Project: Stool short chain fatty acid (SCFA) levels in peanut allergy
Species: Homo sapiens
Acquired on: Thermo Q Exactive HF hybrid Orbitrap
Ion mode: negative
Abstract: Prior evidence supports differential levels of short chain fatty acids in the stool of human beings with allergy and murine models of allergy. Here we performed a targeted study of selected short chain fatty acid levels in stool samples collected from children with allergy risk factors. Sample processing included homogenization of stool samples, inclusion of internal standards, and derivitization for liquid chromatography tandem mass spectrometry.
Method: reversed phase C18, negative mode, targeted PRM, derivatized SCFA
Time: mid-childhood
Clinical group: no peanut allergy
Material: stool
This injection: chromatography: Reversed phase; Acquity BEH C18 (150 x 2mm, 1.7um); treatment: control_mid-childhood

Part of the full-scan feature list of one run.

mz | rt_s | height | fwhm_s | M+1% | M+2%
465.0091 | 471 | 6.9e3 | 2 | - | -
263.8894 | 471 | 5.8e3 | 3 | - | -
388.0741 | 472 | 1.8e4 | 3 | - | -
253.0961 | 472 | 1.7e4 | 3 | - | -
349.9981 | 472 | 1.6e4 | 3 | - | -
352.9850 | 472 | 1.2e4 | 3 | - | -
357.0972 | 472 | 1.1e4 | 2 | - | -
351.9958 | 472 | 1.0e4 | 3 | - | -
230.7660 | 472 | 8.1e3 | 5 | - | -
350.0761 | 472 | 7.1e3 | 2 | - | -
234.7613 | 472 | 6.8e3 | 5 | - | -
366.0919 | 472 | 6.9e3 | 2 | - | -
166.9425 | 472 | 5.7e3 | 13 | - | -
320.8910 | 472 | 1.1e4 | 33 | - | -
411.8938 | 472 | 8.1e3 | 11 | - | -
367.1261 | 472 | 7.1e3 | 2 | - | -
387.1148 | 472 | 5.7e3 | 1 | - | -
321.1205 | 472 | 2.8e4 | 2 | 28 | -
257.1395 | 472 | 1.2e4 | 28 | - | -
189.9205 | 472 | 8.0e3 | 50 | - | -
360.8581 | 472 | 5.6e3 | 6 | - | -
377.8672 | 472 | 5.5e3 | 11 | - | -
229.1443 | 473 | 8.9e3 | 20 | - | -
180.9293 | 473 | 8.5e3 | 13 | - | -
219.9497 | 473 | 5.8e3 | 32 | - | -
339.1272 | 473 | 8.7e3 | 12 | - | -
298.1297 | 473 | 8.1e3 | 12 | - | -
463.8962 | 473 | 6.8e3 | 17 | - | -
267.8869 | 473 | 5.7e3 | 7 | - | -
384.8846 | 473 | 5.4e3 | 4 | - | -
308.1445 | 474 | 2.1e4 | 3 | - | -
362.1725 | 474 | 1.1e4 | 3 | - | -
343.0898 | 474 | 7.8e3 | 3 | - | -
351.9011 | 474 | 6.0e3 | 9 | - | -
286.0793 | 474 | 2.4e4 | 3 | - | -
223.0949 | 474 | 2.1e4 | 9 | - | -
261.8510 | 474 | 1.4e4 | 51 | - | -
354.1502 | 474 | 8.3e3 | 3 | - | -
305.1256 | 474 | 8.2e3 | 3 | - | -
293.1257 | 474 | 6.0e3 | 2 | - | -
255.0332 | 474 | 5.4e3 | 9 | - | -
262.9118 | 475 | 2.6e4 | 68 | - | -
341.1429 | 475 | 2.3e4 | 17 | - | -
462.8795 | 475 | 5.5e3 | 6 | - | -
273.0631 | 475 | 1.4e4 | 3 | - | -
341.1065 | 475 | 9.3e3 | 13 | - | -
390.8746 | 475 | 6.5e3 | 29 | - | -
171.8312 | 475 | 5.9e3 | 3 | - | -
358.1414 | 476 | 7.2e3 | 12 | - | -
310.0795 | 476 | 1.7e4 | 4 | - | -
283.0604 | 476 | 1.2e4 | 3 | - | -
299.1494 | 476 | 7.7e3 | 25 | - | -
365.8891 | 476 | 6.3e3 | 3 | - | -
395.1148 | 476 | 5.8e3 | 5 | - | -
242.8747 | 476 | 7.5e3 | 8 | - | -
245.1029 | 476 | 5.5e3 | 11 | - | -
314.8741 | 476 | 9.2e3 | 64 | - | -
171.8312 | 476 | 6.1e3 | 5 | - | -
411.1462 | 477 | 7.3e3 | 16 | - | -
382.1451 | 477 | 6.7e3 | 2 | - | -
341.1793 | 477 | 6.3e3 | 13 | - | -
291.0829 | 477 | 6.7e3 | 9 | - | -
321.0664 | 477 | 2.2e4 | 3 | - | -
223.0914 | 478 | 1.7e4 | 3 | - | -
325.1116 | 478 | 1.1e4 | 14 | - | -
286.0835 | 478 | 2.6e4 | 3 | - | -
202.1161 | 478 | 1.4e4 | 9 | - | -
184.0244 | 478 | 1.2e4 | 4 | - | -
206.0066 | 478 | 1.1e4 | 4 | - | -
332.0891 | 478 | 7.6e3 | 3 | - | -
201.0148 | 478 | 6.8e3 | 4 | - | -
308.8901 | 478 | 6.7e3 | 3 | - | -
295.8818 | 478 | 5.8e3 | 7 | - | -
349.0792 | 478 | 5.4e3 | 2 | - | -
266.9478 | 478 | 1.0e4 | 4 | - | -
175.9926 | 478 | 1.3e4 | 4 | - | -
328.9476 | 479 | 5.3e3 | 2 | - | -
181.0159 | 479 | 8.2e3 | 13 | - | -
329.8386 | 479 | 6.2e3 | 28 | - | -
180.9298 | 480 | 8.2e3 | 6 | - | -
265.1480 | 480 | 7.6e3 | 30 | - | -
210.9367 | 480 | 6.1e3 | 6 | - | -
373.9053 | 480 | 5.6e3 | 4 | - | -
320.8863 | 480 | 5.4e3 | 3 | - | -
263.8895 | 480 | 5.6e3 | 4 | - | -
358.8612 | 480 | 5.4e3 | 5 | - | -
325.1659 | 480 | 7.6e3 | 6 | - | -
398.8868 | 480 | 6.0e3 | 15 | - | -
185.0812 | 481 | 1.2e4 | 14 | - | -
299.0959 | 481 | 1.5e4 | 6 | - | -
323.0787 | 481 | 1.1e4 | 2 | - | -
235.8619 | 481 | 9.4e3 | 4 | - | -
396.9896 | 482 | 1.2e4 | 3 | - | -
464.8788 | 482 | 6.5e3 | 10 | - | -
444.1276 | 482 | 2.7e4 | 3 | - | -
398.9875 | 482 | 1.0e4 | 2 | - | -
232.7634 | 482 | 1.0e4 | 2 | - | -
151.0391 | 482 | 7.4e3 | 11 | - | -
202.9604 | 482 | 6.4e3 | 4 | - | -
468.8970 | 482 | 5.3e3 | 9 | - | -
229.1319 | 482 | 2.6e4 | 3 | - | -
344.1620 | 482 | 1.5e4 | 11 | - | -
404.0632 | 482 | 1.3e4 | 1 | - | -
230.7660 | 482 | 7.1e3 | 4 | - | -
175.0603 | 482 | 6.7e3 | 3 | - | -
414.0922 | 483 | 2.9e4 | 3 | - | -
397.9976 | 483 | 1.2e4 | 2 | - | -
250.9647 | 483 | 9.1e3 | 13 | - | -
162.0188 | 483 | 1.7e4 | 2 | - | -
301.0965 | 483 | 2.0e4 | 2 | - | -
199.0582 | 483 | 1.9e4 | 1 | - | -
174.9149 | 483 | 1.2e4 | 2 | - | -
436.0740 | 483 | 1.1e4 | 2 | - | -
427.9883 | 484 | 2.4e4 | 1 | - | -
326.1878 | 484 | 1.3e4 | 13 | - | -
334.0252 | 484 | 1.9e4 | 3 | - | -
176.9514 | 484 | 1.9e4 | 2 | - | -
357.1860 | 484 | 1.6e4 | 1 | - | -
317.0035 | 484 | 3.3e4 | 5 | - | -
301.1232 | 484 | 3.0e4 | 4 | - | -
340.1036 | 484 | 2.9e4 | 5 | - | -
332.9219 | 484 | 2.7e4 | 4 | - | -
333.0349 | 484 | 2.4e4 | 2 | - | -
305.0335 | 484 | 2.4e4 | 5 | - | -
228.9595 | 484 | 2.0e4 | 3 | - | -
339.1997 | 484 | 1.7e4 | 5 | - | -
313.1234 | 485 | 2.8e4 | 5 | - | -
361.0824 | 485 | 2.6e4 | 4 | - | -
401.0276 | 485 | 2.5e4 | 4 | - | -
263.1571 | 485 | 2.5e4 | 4 | - | -
196.9463 | 485 | 2.4e4 | 4 | - | -
211.1276 | 485 | 2.3e4 | 5 | - | -
327.9213 | 485 | 2.3e4 | 143 | - | -
182.9766 | 485 | 2.1e4 | 6 | - | -
246.9364 | 485 | 2.1e4 | 6 | - | -
443.8657 | 485 | 2.1e4 | 6 | - | -
361.9980 | 485 | 2.1e4 | 3 | - | -
366.0352 | 485 | 1.6e4 | 3 | - | -
260.0775 | 486 | 3.0e4 | 5 | - | -
263.0049 | 486 | 2.5e4 | 4 | - | -
400.0143 | 486 | 1.8e4 | 5 | - | -
307.0316 | 486 | 1.8e4 | 5 | - | -
174.9140 | 486 | 1.7e4 | 8 | - | -
152.0456 | 486 | 1.6e4 | 4 | - | -
248.9187 | 486 | 2.6e4 | 6 | - | -
351.9693 | 486 | 2.2e4 | 6 | - | -
200.9327 | 486 | 2.0e4 | 4 | - | -
178.8146 | 487 | 2.9e4 | 4 | - | -
225.0652 | 487 | 2.8e4 | 5 | - | -
218.9819 | 487 | 2.0e4 | 3 | - | -
285.0841 | 487 | 3.0e4 | 2 | - | -
332.1211 | 487 | 2.3e4 | 2 | - | -
229.1079 | 487 | 1.2e4 | 1 | - | -
181.9464 | 487 | 1.7e4 | 72 | - | -
359.8714 | 487 | 1.6e4 | 3 | - | -
198.9222 | 487 | 1.3e4 | 3 | - | -
302.8992 | 488 | 2.2e4 | 5 | - | -
261.8510 | 488 | 1.8e4 | 4 | - | -
273.9184 | 488 | 1.3e4 | 2 | - | -
154.8976 | 488 | 1.1e4 | 3 | - | -
321.1920 | 488 | 9.6e3 | 2 | - | -
182.8993 | 488 | 1.2e4 | 2 | - | -
324.8823 | 488 | 8.3e3 | 2 | - | -
322.8929 | 488 | 7.9e3 | 2 | - | -
364.8779 | 488 | 6.9e3 | 2 | - | -
241.8917 | 488 | 1.9e4 | 5 | - | -
241.8825 | 488 | 1.9e4 | 3 | - | -
163.8965 | 488 | 1.8e4 | 3 | - | -
280.0939 | 488 | 1.7e4 | 2 | - | -
301.9183 | 488 | 1.5e4 | 3 | - | -
293.8849 | 488 | 1.3e4 | 3 | - | -
288.9533 | 488 | 1.0e4 | 2 | - | -
277.8768 | 488 | 9.6e3 | 2 | - | -
265.0306 | 488 | 9.0e3 | 2 | - | -
180.9291 | 488 | 9.0e3 | 3 | - | -
233.9466 | 488 | 8.6e3 | 1 | - | -
167.8359 | 488 | 8.1e3 | 2 | - | -
190.9039 | 488 | 8.0e3 | 3 | - | -
297.0802 | 488 | 8.0e3 | 1 | - | -
244.9852 | 488 | 7.7e3 | 1 | - | -
218.9700 | 488 | 7.4e3 | 2 | - | -
185.0426 | 488 | 6.5e3 | 2 | - | -
282.9364 | 488 | 6.5e3 | 2 | - | -
390.9017 | 488 | 5.7e3 | 2 | - | -
266.9237 | 489 | 2.5e4 | 5 | - | -
327.1275 | 489 | 1.5e4 | 3 | - | -
296.8903 | 489 | 1.4e4 | 4 | - | -
330.8993 | 489 | 1.4e4 | 3 | - | -
420.8415 | 489 | 1.3e4 | 2 | - | -
156.9243 | 489 | 1.1e4 | 4 | - | -
155.8732 | 489 | 1.1e4 | 4 | - | -
209.9351 | 489 | 1.0e4 | 3 | - | -
235.8611 | 489 | 9.8e3 | 2 | - | -
403.8787 | 489 | 8.3e3 | 2 | - | -
279.9547 | 489 | 7.8e3 | 2 | - | -
214.1070 | 489 | 7.8e3 | 2 | - | -
345.9019 | 489 | 7.2e3 | 2 | - | -
209.8333 | 489 | 6.1e3 | 2 | - | -
325.1116 | 489 | 5.9e3 | 1 | - | -
205.8392 | 489 | 2.9e4 | 2 | - | -
207.8364 | 489 | 2.1e4 | 4 | - | -
217.8654 | 489 | 1.8e4 | 3 | - | -
168.0294 | 489 | 9.2e3 | 2 | - | -
272.8989 | 489 | 8.8e3 | 2 | - | -
202.9859 | 489 | 6.1e3 | 2 | - | -
156.8944 | 489 | 1.1e4 | 2 | - | -
222.9158 | 489 | 1.1e4 | 2 | - | -
234.7611 | 489 | 1.0e4 | 1 | - | -
200.9856 | 489 | 9.7e3 | 2 | - | -
299.1492 | 489 | 9.5e3 | 2 | - | -
344.1618 | 489 | 7.7e3 | 2 | - | -
370.8867 | 489 | 1.2e4 | 3 | - | -
323.9004 | 489 | 9.2e3 | 2 | - | -
187.0137 | 489 | 6.1e3 | 2 | - | -
265.1090 | 490 | 2.4e4 | 3 | - | -
307.8906 | 490 | 1.3e4 | 2 | - | -
292.1282 | 490 | 1.1e4 | 2 | - | -
312.0994 | 490 | 8.9e3 | 2 | - | -
210.9367 | 490 | 7.4e3 | 2 | - | -
325.8623 | 490 | 7.3e3 | 2 | - | -
190.9467 | 490 | 6.7e3 | 3 | - | -
317.0562 | 490 | 2.5e4 | 4 | - | -
170.9846 | 490 | 1.6e4 | 3 | - | -
297.9008 | 490 | 1.4e4 | 3 | - | -
322.0480 | 490 | 1.0e4 | 1 | - | -
250.1447 | 490 | 9.6e3 | 2 | - | -
376.9039 | 490 | 8.4e3 | 2 | - | -
218.9343 | 490 | 7.4e3 | 2 | - | -
292.0344 | 490 | 1.8e4 | 2 | - | -
298.9434 | 490 | 1.4e4 | 4 | - | -
154.9952 | 490 | 1.3e4 | 3 | - | -
325.9011 | 490 | 1.2e4 | 2 | - | -
175.9679 | 490 | 9.9e3 | 3 | - | -
230.8996 | 490 | 9.1e3 | 3 | - | -
198.0787 | 490 | 7.0e3 | 3 | - | -
262.9118 | 490 | 2.9e4 | 5 | - | -
154.9177 | 490 | 2.1e4 | 5 | - | -
228.1252 | 490 | 1.6e4 | 3 | - | -
264.0625 | 490 | 1.5e4 | 2 | - | -
363.8697 | 490 | 8.0e3 | 3 | - | -
395.9088 | 491 | 1.9e4 | 2 | - | -
181.9168 | 491 | 1.2e4 | 6 | - | -
395.0200 | 491 | 2.4e4 | 5 | - | -
305.0336 | 491 | 2.1e4 | 6 | - | -
327.0012 | 491 | 1.9e4 | 2 | - | -
196.9433 | 491 | 1.5e4 | 3 | - | -
232.9346 | 491 | 2.4e4 | 4 | - | -
301.1232 | 491 | 3.3e4 | 4 | - | -
361.0824 | 491 | 3.1e4 | 4 | - | -
317.0036 | 491 | 2.9e4 | 4 | - | -
313.1234 | 491 | 2.6e4 | 4 | - | -
357.1862 | 491 | 2.4e4 | 4 | - | -
401.9256 | 491 | 1.9e4 | 4 | - | -
257.9190 | 491 | 1.7e4 | 7 | - | -
176.8165 | 491 | 1.5e4 | 2 | - | -
199.8991 | 491 | 1.5e4 | 38 | - | -
325.0322 | 492 | 3.1e4 | 4 | - | -
208.9341 | 492 | 2.8e4 | 69 | - | -
263.1567 | 492 | 2.5e4 | 4 | - | -
225.5718 | 492 | 2.5e4 | 4 | - | -
366.0351 | 492 | 2.4e4 | 4 | - | -
172.9363 | 492 | 2.3e4 | 22 | - | -
368.0343 | 492 | 2.2e4 | 3 | - | -
341.1545 | 492 | 2.2e4 | 4 | - | -
226.9177 | 492 | 2.1e4 | 3 | - | -
288.9366 | 492 | 2.0e4 | 6 | - | -
174.9962 | 492 | 2.0e4 | 6 | - | -
188.9069 | 492 | 1.9e4 | 9 | - | -
436.0218 | 492 | 1.9e4 | 4 | - | -
249.9638 | 492 | 3.3e4 | 18 | - | -
362.9413 | 492 | 2.9e4 | 6 | - | -
263.0049 | 492 | 2.0e4 | 3 | - | -
339.0876 | 493 | 3.2e4 | 4 | - | -
260.0776 | 493 | 3.0e4 | 4 | - | -
442.8942 | 493 | 2.9e4 | 7 | - | -
333.0347 | 493 | 2.6e4 | 4 | - | -
436.8773 | 493 | 2.1e4 | 4 | - | -
241.0536 | 493 | 1.8e4 | 4 | - | -
324.9987 | 493 | 2.3e4 | 4 | - | -
334.0250 | 493 | 2.2e4 | 4 | - | -
394.8912 | 493 | 2.2e4 | 4 | - | -
286.0875 | 493 | 1.8e4 | 3 | - | -
155.8732 | 493 | 1.4e4 | 2 | - | -
246.9651 | 494 | 2.2e4 | 68 | - | -
307.0314 | 494 | 2.2e4 | 5 | - | -
174.9141 | 494 | 1.6e4 | 4 | - | -
404.1045 | 494 | 2.1e4 | 3 | - | -
181.9464 | 494 | 1.5e4 | 1 | - | -
266.9239 | 494 | 3.0e4 | 48 | - | -
367.0108 | 494 | 1.5e4 | 2 | - | -
181.9168 | 494 | 1.4e4 | 11 | - | -
294.9150 | 494 | 1.2e4 | 26 | - | -
271.9212 | 495 | 3.1e4 | 70 | - | -
248.9187 | 495 | 2.5e4 | 60 | - | -
320.9768 | 495 | 2.2e4 | 3 | - | -
461.1622 | 495 | 1.6e4 | 2 | - | -
370.8867 | 495 | 1.6e4 | 41 | - | -
336.0815 | 495 | 1.5e4 | 2 | - | -
494.1201 | 495 | 1.4e4 | 3 | - | -
354.1500 | 495 | 1.2e4 | 1 | - | -
163.9404 | 495 | 1.2e4 | 2 | - | -
185.0812 | 495 | 1.1e4 | 21 | - | -
196.9433 | 495 | 1.1e4 | 29 | - | -
213.0224 | 495 | 9.5e3 | 6 | - | -
226.0503 | 495 | 1.8e4 | 2 | - | -
156.9243 | 495 | 1.4e4 | 29 | - | -
222.9154 | 495 | 1.3e4 | 62 | - | -
250.1448 | 495 | 1.2e4 | 7 | - | -
219.9500 | 495 | 1.1e4 | 2 | - | -
272.8989 | 495 | 1.1e4 | 39 | - | -
162.8925 | 495 | 1.1e4 | 16 | - | -
330.1097 | 495 | 2.1e4 | 2 | - | -
436.8772 | 495 | 1.7e4 | 61 | - | -
174.9141 | 495 | 1.5e4 | 2 | - | -
176.8165 | 495 | 1.5e4 | 21 | - | -
273.9184 | 495 | 1.2e4 | 60 | - | -
154.8975 | 495 | 1.2e4 | 61 | - | -
299.1323 | 495 | 8.9e3 | 6 | - | -
438.8741 | 495 | 8.8e3 | 27 | - | -
237.8974 | 495 | 6.5e3 | 44 | - | -
168.9481 | 495 | 6.1e3 | 44 | - | -
318.9791 | 495 | 2.8e4 | 4 | - | -
308.9163 | 495 | 2.1e4 | 70 | - | -
321.9039 | 495 | 1.0e4 | 59 | - | -
235.8611 | 495 | 1.0e4 | 2 | - | -
200.9190 | 495 | 8.7e3 | 14 | - | -
199.0970 | 495 | 8.5e3 | 37 | - | -
190.8877 | 495 | 7.3e3 | 59 | - | -
190.9040 | 495 | 7.2e3 | 13 | - | -
463.8962 | 495 | 6.0e3 | 5 | - | -
229.1442 | 495 | 5.8e3 | 15 | - | -
188.8869 | 495 | 5.7e3 | 3 | - | -
402.8990 | 495 | 5.4e3 | 10 | - | -
294.8852 | 496 | 1.0e4 | 3 | - | -
180.9228 | 496 | 9.0e3 | 7 | - | -
234.7612 | 496 | 8.5e3 | 7 | - | -
444.8914 | 496 | 7.4e3 | 4 | - | -
259.0138 | 496 | 6.4e3 | 3 | - | -
181.9312 | 496 | 5.8e3 | 3 | - | -
375.8780 | 496 | 1.5e4 | 61 | - | -
464.8788 | 496 | 7.3e3 | 4 | - | -
364.8779 | 496 | 8.3e3 | 58 | - | -
160.8918 | 496 | 5.6e3 | 26 | - | -
199.9391 | 497 | 8.2e3 | 33 | - | -
323.1403 | 497 | 5.5e3 | 2 | - | -
283.9134 | 497 | 1.1e4 | 60 | - | -
240.9107 | 497 | 6.5e3 | 41 | - | -
248.8871 | 497 | 6.2e3 | 2 | - | -
445.1117 | 497 | 5.7e3 | 1 | - | -
321.1920 | 497 | 5.7e3 | 5 | - | -
169.0498 | 497 | 5.4e3 | 2 | - | -
310.1603 | 497 | 3.0e4 | 3 | 16 | -
180.8125 | 497 | 6.3e3 | 3 | - | -
241.8919 | 498 | 2.5e4 | 61 | - | -
225.0481 | 498 | 1.8e4 | 3 | - | -
257.0654 | 498 | 9.5e3 | 8 | - | -
180.9288 | 498 | 8.1e3 | 8 | - | -
181.9369 | 498 | 7.3e3 | 4 | - | -
337.8891 | 498 | 6.3e3 | 60 | - | -
433.1282 | 498 | 5.3e3 | 3 | - | -
469.9133 | 498 | 7.4e3 | 11 | - | -
201.9319 | 498 | 6.0e3 | 44 | - | -
384.8847 | 499 | 5.6e3 | 3 | - | -
292.9090 | 499 | 1.0e4 | 59 | - | -
228.1602 | 499 | 3.0e4 | 5 | - | -
461.0695 | 499 | 2.3e4 | 3 | - | -
280.0940 | 499 | 2.2e4 | 4 | - | -
297.1166 | 499 | 1.7e4 | 6 | - | -
326.0916 | 499 | 1.4e4 | 3 | - | -
174.9135 | 499 | 1.3e4 | 6 | - | -
182.9879 | 499 | 7.9e3 | 45 | - | -
187.8729 | 499 | 6.8e3 | 25 | - | -
168.9194 | 499 | 5.3e3 | 7 | - | -
361.0712 | 500 | 2.9e4 | 3 | - | -
388.0903 | 500 | 1.8e4 | 3 | - | -
422.9933 | 500 | 1.5e4 | 3 | - | -
363.0682 | 500 | 1.3e4 | 3 | - | -
383.0531 | 500 | 1.1e4 | 3 | - | -
424.9911 | 500 | 9.6e3 | 2 | - | -
344.1448 | 500 | 8.4e3 | 3 | - | -
166.9258 | 500 | 8.1e3 | 23 | - | -
210.9367 | 500 | 7.1e3 | 10 | - | -
451.0407 | 500 | 6.4e3 | 2 | - | -
423.0716 | 500 | 6.3e3 | 2 | - | -
313.1117 | 500 | 3.2e4 | 5 | - | -
299.0265 | 500 | 1.1e4 | 2 | - | -
455.0525 | 500 | 8.8e3 | 3 | - | -
235.8602 | 500 | 8.7e3 | 6 | - | -
423.9832 | 500 | 6.3e3 | 2 | - | -
217.8652 | 500 | 2.3e4 | 61 | - | -
421.9854 | 500 | 8.1e3 | 2 | - | -
243.9560 | 500 | 7.7e3 | 13 | - | -
284.9247 | 500 | 7.6e3 | 58 | - | -
415.0638 | 500 | 7.3e3 | 3 | - | -
215.1285 | 500 | 6.5e3 | 6 | - | -
351.9010 | 500 | 5.8e3 | 15 | - | -
323.0572 | 501 | 2.0e4 | 10 | - | -
209.8333 | 501 | 1.2e4 | 59 | - | -
359.8713 | 501 | 1.1e4 | 61 | - | -
433.8710 | 501 | 1.4e4 | 64 | - | -
